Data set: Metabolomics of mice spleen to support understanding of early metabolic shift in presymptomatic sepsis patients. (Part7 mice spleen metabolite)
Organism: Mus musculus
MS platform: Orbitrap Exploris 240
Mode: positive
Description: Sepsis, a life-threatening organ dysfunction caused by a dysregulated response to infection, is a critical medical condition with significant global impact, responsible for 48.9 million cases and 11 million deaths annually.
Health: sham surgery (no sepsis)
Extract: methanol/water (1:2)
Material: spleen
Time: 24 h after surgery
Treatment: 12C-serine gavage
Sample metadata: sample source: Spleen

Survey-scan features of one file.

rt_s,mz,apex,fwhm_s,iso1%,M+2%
75,335.193,1.1e6,3,-,-
75,160.097,2.3e5,3,-,-
75,84.081,1.9e5,3,-,-
75,290.146,1.7e5,3,-,-
76,203.053,1.0e6,5,-,-
76,144.102,7.8e5,3,-,-
76,122.027,3.8e5,3,-,-
76,219.027,3.5e5,5,-,-
76,249.072,2.7e5,3,-,-
76,127.039,1.7e5,4,-,-
76,285.119,1.5e5,4,-,-
76,90.091,1.3e5,3,-,-
77,232.140,1.3e6,3,9,-
77,180.087,5.1e5,4,-,-
77,289.162,4.5e5,3,-,-
77,205.082,3.5e5,3,-,-
77,85.028,2.6e5,4,-,-
77,145.050,2.4e5,4,-,-
77,163.060,2.1e5,3,-,-
77,244.093,1.2e5,3,-,-
77,303.178,2.5e5,3,-,-
77,217.082,2.1e5,3,-,-
78,244.166,3.2e5,3,-,-
78,241.130,2.8e5,3,-,-
78,210.097,2.3e5,4,-,-
78,166.053,2.1e5,2,-,-
78,233.063,2.1e5,5,-,-
78,176.103,1.7e5,3,-,-
79,173.042,6.3e5,3,-,-
79,168.087,2.8e5,3,-,-
79,262.103,2.3e5,5,-,-
79,146.081,1.5e5,4,-,-
79,228.108,1.5e5,3,-,-
79,247.153,1.1e5,2,-,-
80,69.045,3.7e5,6,-,-
80,204.098,3.6e5,4,-,-
80,186.087,2.8e5,3,-,-
80,187.071,2.4e5,3,-,-
80,150.076,1.9e5,4,-,-
80,133.050,1.6e5,4,-,-
80,177.087,1.3e6,3,-,-
80,113.000,1.2e6,2,-,-
80,187.037,1.1e6,3,-,-
80,147.076,8.1e5,3,-,-
80,186.076,6.5e5,3,8,-
80,198.089,5.6e5,3,-,-
80,244.079,4.6e5,3,-,-
80,235.092,3.2e5,3,-,-
80,201.087,3.0e5,3,-,-
80,138.055,2.6e5,3,-,-
80,222.097,2.6e5,3,-,-
80,168.066,2.3e5,3,-,-
80,260.053,2.1e5,4,-,-
80,126.055,1.7e5,4,-,-
81,89.964,5.3e5,8,-,-
82,104.071,1.2e6,3,-,-
82,90.055,1.1e6,3,-,-
82,276.167,8.2e5,4,-,-
82,87.044,7.0e5,2,-,-
82,110.071,4.0e5,3,-,-
82,86.060,4.0e5,4,-,-
82,370.074,1.9e5,3,-,-
82,290.146,3.4e5,3,-,-
82,118.943,1.9e5,33,-,-
82,115.037,1.6e5,3,-,-
83,73.969,4.2e5,10,-,-
83,111.148,2.4e5,3,-,-
83,74.096,2.3e5,14,-,-
83,134.961,1.6e5,16,-,-
84,102.091,9.0e5,3,-,-
84,275.135,8.6e5,3,12,-
84,69.045,8.2e5,3,-,-
84,163.110,5.0e5,3,-,-
84,85.028,4.8e5,3,-,-
84,69.137,3.8e5,3,-,-
84,172.166,3.7e5,3,-,-
84,191.102,3.1e5,4,-,-
84,173.092,2.0e5,3,-,-
84,257.124,1.3e5,3,-,-
84,120.065,1.3e5,4,-,-
84,248.124,1.2e6,3,-,-
84,188.176,7.3e5,2,-,-
84,263.087,3.3e5,2,-,-
84,88.076,2.7e5,51,-,-
84,245.077,2.6e5,3,-,-
85,247.042,3.4e5,2,-,-
85,462.825,1.1e5,5,-,-
86,235.092,7.6e5,3,-,-
86,69.045,5.9e5,31,-,-
86,289.187,4.0e5,3,-,-
86,224.077,1.8e5,3,-,-
86,189.039,1.2e5,3,-,-
86,242.087,1.2e5,3,-,-
87,89.964,5.9e5,4,-,-
87,70.065,3.2e5,3,-,-
87,76.076,1.1e5,5,-,-
87,205.082,4.6e5,3,7,-
87,278.128,4.1e5,3,-,-
87,221.113,3.1e5,2,-,-
87,391.182,1.9e5,3,-,-
87,230.113,1.3e5,4,-,-
88,204.087,9.0e5,4,8,3
88,337.161,7.3e5,2,-,-
88,186.076,4.5e5,4,11,-
88,222.097,4.2e5,3,10,-
88,244.079,3.5e5,3,9,-
88,215.995,2.6e5,2,-,-
88,168.066,1.5e5,5,-,-
88,117.068,1.4e5,2,-,-
89,102.055,4.1e5,3,-,-
89,137.071,4.0e5,3,-,-
90,173.042,2.3e5,3,-,-
90,168.087,1.1e5,3,-,-
91,138.055,2.3e5,6,9,-
91,247.042,1.9e5,4,-,-
91,189.039,1.4e5,4,-,-
91,224.076,1.2e5,4,-,-
91,242.087,1.2e5,3,-,-
92,80.049,2.5e5,26,-,-
92,224.113,2.3e5,4,-,-
92,177.956,1.7e5,40,-,-
92,87.055,2.5e5,2,-,-
92,112.050,1.6e5,3,-,-
93,161.092,1.3e6,3,-,-
93,218.113,1.2e6,3,8,-
93,249.108,1.1e6,2,-,-
93,427.095,1.1e6,2,-,-
93,489.114,1.1e6,2,-,-
93,148.060,1.0e6,2,-,-
93,276.119,1.0e6,4,-,-
93,231.097,9.9e5,2,8,-
93,203.103,9.5e5,2,-,-
93,244.165,8.1e5,2,-,-
93,102.055,7.8e5,2,-,-
93,200.103,6.8e5,3,-,-
93,162.956,6.8e5,3,-,-
93,227.114,4.9e5,3,11,-
93,276.192,4.8e5,2,-,-
93,133.074,4.5e5,3,-,-
93,187.071,4.0e5,3,-,-
93,144.102,3.6e5,3,-,-
93,205.082,3.4e5,3,-,-
93,258.109,3.1e5,3,-,-
93,163.940,2.8e5,3,-,-
93,250.086,2.4e5,2,-,-
93,130.086,2.4e5,3,-,-
93,194.048,2.3e5,3,-,-
93,272.172,2.3e5,2,-,-
93,172.992,2.3e5,26,-,-
93,130.050,2.2e5,3,-,-
93,134.961,2.0e5,9,-,-
93,201.632,1.9e5,3,-,-
93,248.124,1.9e5,3,-,-
93,119.959,1.8e5,25,-,-
93,235.092,1.7e5,3,-,-
93,262.103,1.7e5,3,-,-
93,173.092,1.6e5,2,-,-
93,221.113,1.5e5,4,-,-
93,134.027,1.4e5,2,-,-
93,129.102,1.4e5,3,-,-
93,72.961,1.4e5,3,-,-
93,190.132,1.2e5,4,-,-
93,259.092,1.2e5,2,-,-
93,88.039,1.1e5,4,-,-
93,172.108,1.1e5,4,-,-
93,143.082,1.1e5,3,-,-
94,244.129,3.3e5,2,-,-
94,215.016,5.3e5,3,-,-
94,237.135,1.9e5,3,-,-
94,156.077,1.5e5,3,-,-
94,230.990,1.5e5,5,-,-
94,260.197,1.4e5,3,-,-
95,168.032,1.1e5,3,-,-
96,126.022,1.3e5,3,-,-
96,186.106,3.3e5,3,-,-
96,232.091,1.4e5,3,-,-
96,283.169,1.3e5,4,30,-
96,292.018,1.3e5,4,-,-
97,277.103,6.2e5,3,9,-
97,259.092,4.3e5,3,-,-
98,84.044,4.1e5,14,4,-
99,217.118,4.4e5,3,-,-
100,288.228,2.8e5,4,-,-
100,535.236,1.0e5,3,-,-
101,89.964,7.2e5,17,-,-
102,74.096,6.1e5,12,-,-
102,260.172,3.8e5,4,-,-
102,275.171,1.4e5,3,-,-
102,194.048,1.1e5,3,-,-
104,248.160,9.9e5,4,11,-
105,127.073,1.1e5,4,-,-
105,302.067,2.4e5,3,-,-
105,204.147,2.1e5,3,-,-
105,462.825,1.3e5,13,17,-
106,84.044,2.3e5,4,-,-
107,232.129,1.2e6,4,8,-
107,147.076,6.8e5,3,-,-
107,90.055,4.8e5,3,-,-
107,169.058,1.9e5,3,-,-
107,133.061,1.1e5,4,-,-
